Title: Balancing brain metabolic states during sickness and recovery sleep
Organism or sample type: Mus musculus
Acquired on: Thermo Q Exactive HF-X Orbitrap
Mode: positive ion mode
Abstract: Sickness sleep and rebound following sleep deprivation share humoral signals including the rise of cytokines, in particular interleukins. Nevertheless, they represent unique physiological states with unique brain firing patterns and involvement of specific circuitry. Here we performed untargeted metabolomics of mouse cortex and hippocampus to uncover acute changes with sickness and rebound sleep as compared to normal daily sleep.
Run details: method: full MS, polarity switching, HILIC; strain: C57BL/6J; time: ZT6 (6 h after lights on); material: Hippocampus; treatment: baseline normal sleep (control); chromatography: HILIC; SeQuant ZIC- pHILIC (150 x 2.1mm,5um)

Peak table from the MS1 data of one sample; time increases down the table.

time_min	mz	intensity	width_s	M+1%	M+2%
7.50	192.0654	9.3e5	10	-	-
7.50	250.0506	8.1e5	82	-	-
7.50	146.0600	2.7e5	9	-	-
7.52	212.0985	1.9e6	5	-	-
7.52	313.9828	4.1e5	17	-	-
7.52	391.9599	3.6e5	25	33	-
7.54	122.0815	3.4e6	8	-	-
7.54	284.0985	3.1e6	5	-	-
7.54	199.0365	2.6e6	9	7	-
7.54	104.0789	2.6e5	40	-	-
7.56	786.1632	4.1e5	9	-	-
7.56	204.0979	3.7e5	11	-	-
7.56	302.0995	3.7e5	8	-	-
7.56	221.0184	3.0e5	9	-	-
7.58	166.0974	7.7e5	64	-	-
7.58	172.0967	4.0e5	200	-	-
7.60	124.0869	5.6e6	17	-	-
7.60	247.1650	4.1e6	10	11	-
7.60	224.1279	3.3e6	72	-	-
7.60	189.1233	3.1e6	9	6	-
7.60	184.0877	3.0e6	3	-	-
7.60	125.0709	2.7e6	18	-	-
7.60	137.0457	1.3e6	5	-	-
7.60	112.0869	1.2e6	6	-	-
7.60	143.0815	1.1e6	10	-	-
7.60	213.0947	9.8e5	161	-	-
7.60	123.0552	9.1e5	8	-	-
7.60	124.1000	8.4e5	5	-	-
7.60	168.0687	6.7e5	6	-	-
7.60	204.1229	6.6e5	5	-	-
7.60	147.0763	4.2e5	56	-	-
7.60	306.0804	3.8e5	8	-	-
7.60	158.0924	3.2e5	9	-	-
7.60	84.0807	3.0e5	9	-	-
7.62	122.0811	3.9e6	10	-	-
7.62	203.0524	1.2e6	9	-	-
7.62	219.0975	2.9e5	6	-	-
7.62	445.1642	2.6e5	19	-	-
7.64	198.0971	5.2e5	14	-	-
7.64	190.0821	3.4e5	14	-	-
7.66	180.0866	6.3e5	10	-	-
7.66	133.0607	4.9e5	14	-	-
7.67	85.0283	5.5e5	11	-	-
7.67	234.1082	4.0e5	18	-	-
7.67	163.0977	3.6e5	10	-	-
7.67	182.0606	3.6e5	10	-	-
7.69	163.1095	2.2e6	9	-	-
7.69	275.1345	1.6e6	10	-	-
7.69	103.0389	1.5e6	11	-	-
7.69	134.0811	1.2e6	20	-	-
7.69	212.1194	1.0e6	6	-	-
7.69	315.1579	9.0e5	47	-	-
7.69	118.0650	6.8e5	11	-	-
7.69	124.0474	4.9e5	9	-	-
7.69	161.5137	4.4e5	6	-	-
7.69	219.1338	4.0e5	9	-	-
7.69	325.0348	3.2e5	6	-	-
7.69	140.0107	3.1e5	16	-	-
7.69	120.0717	2.9e5	10	-	-
7.69	350.1205	2.8e5	12	-	-
7.71	130.0675	4.6e6	6	-	-
7.71	125.0507	2.6e6	11	-	-
7.71	98.9841	1.6e6	11	-	-
7.71	212.0888	1.4e6	20	-	-
7.71	269.0393	1.2e6	11	-	-
7.71	428.1311	8.4e5	8	-	-
7.71	393.1683	6.1e5	12	21	-
7.71	193.0818	6.1e5	11	-	-
7.71	403.1956	5.3e5	11	-	-
7.71	192.1025	5.2e5	4	-	-
7.71	162.7141	4.5e5	10	-	-
7.71	430.1377	4.4e5	9	-	-
7.71	244.1177	3.1e5	18	-	-
7.71	222.1124	3.0e5	30	-	-
7.73	167.0612	6.0e6	8	6	-
7.73	144.0655	3.9e6	11	5	-
7.73	147.0440	2.2e6	11	8	-
7.73	162.1174	2.1e6	9	-	-
7.73	91.0542	2.0e6	10	13	-
7.73	102.0913	2.0e6	12	-	-
7.73	121.0558	1.4e6	10	-	-
7.73	149.0507	1.2e6	11	-	-
7.73	95.0491	1.0e6	10	-	-
7.73	173.0209	5.0e5	11	-	-
7.73	395.1751	4.1e5	10	-	-
7.73	218.1102	3.7e5	9	-	-
7.73	183.0781	3.6e5	11	-	-
7.73	166.1073	2.9e5	111	-	-
7.73	464.1427	2.9e5	65	-	-
7.75	191.1049	4.4e6	11	-	-
7.75	119.0491	2.9e6	11	6	-
7.75	127.0759	2.6e6	11	-	-
7.75	98.0777	1.4e6	11	-	-
7.75	101.0693	1.0e6	11	-	-
7.75	438.1583	8.0e5	9	-	-
7.75	84.0444	7.6e5	14	-	-
7.75	93.0609	7.4e5	8	-	-
7.75	162.1217	6.3e5	14	-	-
7.75	121.0648	6.2e5	8	-	-
7.75	144.0962	5.9e5	12	-	-
7.75	213.0920	5.2e5	30	-	-
7.75	194.1125	4.7e5	9	-	-
7.75	365.1612	3.9e5	8	-	-
7.75	363.1546	3.6e5	6	-	-
7.75	383.2089	3.5e5	7	-	-
7.75	446.1190	3.5e5	18	-	-
7.75	375.1884	3.3e5	7	-	-
7.75	162.0897	3.3e5	11	-	-
7.75	109.0647	2.9e5	11	-	-
7.75	180.0687	2.8e5	8	-	-
7.77	156.0742	2.2e6	10	-	-
7.77	373.1818	6.2e5	7	-	-
7.77	97.0558	5.1e5	12	-	-
7.77	182.0863	4.6e5	7	-	-
7.77	279.1183	4.1e5	19	-	-
7.77	125.0901	3.3e5	36	-	-
7.77	210.0795	2.6e5	55	-	-
7.77	184.0672	2.6e5	11	-	-
7.79	122.0843	2.9e6	5	-	-
7.79	166.0532	1.9e6	6	-	-
7.79	91.0542	1.8e6	6	-	-
7.79	115.0865	5.2e5	10	-	-
7.81	276.1438	2.5e6	10	-	-
7.81	212.0897	1.3e6	20	-	-
7.81	194.1174	9.7e5	68	-	-
7.81	344.0907	3.5e5	9	-	-
7.81	87.0441	3.5e5	12	-	-
7.82	124.0869	5.8e6	17	-	-
7.82	122.0811	5.1e6	10	-	-
7.82	128.1069	5.1e6	9	-	-
7.82	172.1695	1.7e6	20	11	-
7.82	134.1175	8.1e5	12	-	-
7.82	146.9803	7.4e5	81	-	-
7.84	172.0669	4.4e6	7	-	-
7.84	144.1019	4.4e5	10	-	-
7.84	146.1214	2.9e5	6	-	-
7.86	125.0709	2.4e6	7	-	-
7.88	234.0768	2.8e6	84	8	-
7.90	192.0502	3.7e6	16	-	-
7.90	201.0157	4.2e5	10	-	-
7.90	391.9598	2.9e5	28	-	-
7.92	262.1282	7.1e5	10	-	-
7.94	202.1801	3.9e6	5	8	-
7.94	101.0709	3.8e6	5	-	-
7.94	204.1231	3.6e6	8	-	-
7.94	83.0603	1.8e6	6	-	-
7.94	137.0458	1.6e6	6	-	-
7.94	151.0974	1.5e6	5	-	-
7.94	156.0767	1.2e6	7	-	-
7.94	99.0553	8.1e5	5	-	-
7.94	115.0867	7.5e5	7	-	-
7.94	89.0345	7.3e5	5	-	-
7.94	165.0762	7.1e5	9	-	-
7.94	89.0709	6.9e5	5	-	-
7.94	217.1545	6.1e5	10	-	-
7.94	95.0604	5.8e5	5	-	-
7.94	70.0651	5.6e5	10	-	-
7.94	132.0767	5.0e5	5	-	-
7.94	137.0809	4.9e5	7	-	-
7.94	206.1032	4.7e5	5	-	-
7.94	178.1083	4.6e5	3	-	-
7.94	129.0658	4.1e5	5	-	-
7.94	103.0866	4.1e5	7	-	-
7.94	100.0393	3.4e5	6	-	-
7.94	224.1136	3.3e5	10	-	-
7.94	111.0552	3.1e5	5	-	-
7.94	233.1136	2.9e5	3	-	-
7.94	129.1022	2.8e5	10	-	-
7.94	192.1236	2.7e5	6	-	-
7.94	218.1029	2.6e5	3	-	-
7.96	247.1287	3.2e5	17	-	-
7.98	128.1069	4.3e6	52	-	-
7.98	205.0682	2.9e6	9	-	-
7.98	90.0913	1.2e6	15	-	-
7.98	200.1127	5.0e5	9	-	-
7.98	313.9828	2.9e5	28	-	-
7.99	282.1193	3.3e6	11	11	-
7.99	246.1446	7.2e5	9	-	-
7.99	378.1500	2.5e5	10	-	-
8.01	183.0863	2.4e6	8	-	-
8.01	129.0545	4.8e5	10	-	-
8.01	150.0774	3.9e5	11	-	-
8.01	158.0811	2.8e5	32	-	-
8.03	248.1126	8.8e5	10	-	-
8.03	312.1166	3.1e5	12	-	-
8.03	277.0890	3.0e5	9	-	-
8.03	219.0976	2.7e5	15	-	-
8.05	180.0865	7.0e5	12	-	-
8.05	272.1336	3.0e5	10	-	-
8.07	130.1590	2.1e6	29	-	-
8.07	212.1200	9.8e5	24	-	-
8.07	197.0443	6.1e5	10	-	-
8.07	220.1904	5.3e5	15	-	-
8.07	229.1182	2.6e5	36	-	-
8.09	413.1759	2.7e6	11	16	-
8.09	121.0283	1.1e6	10	-	-
8.09	256.0812	9.1e5	10	20	-
8.09	350.1011	6.4e5	12	19	-
8.09	112.0756	4.5e5	14	-	-
8.09	395.1653	3.7e5	9	-	-
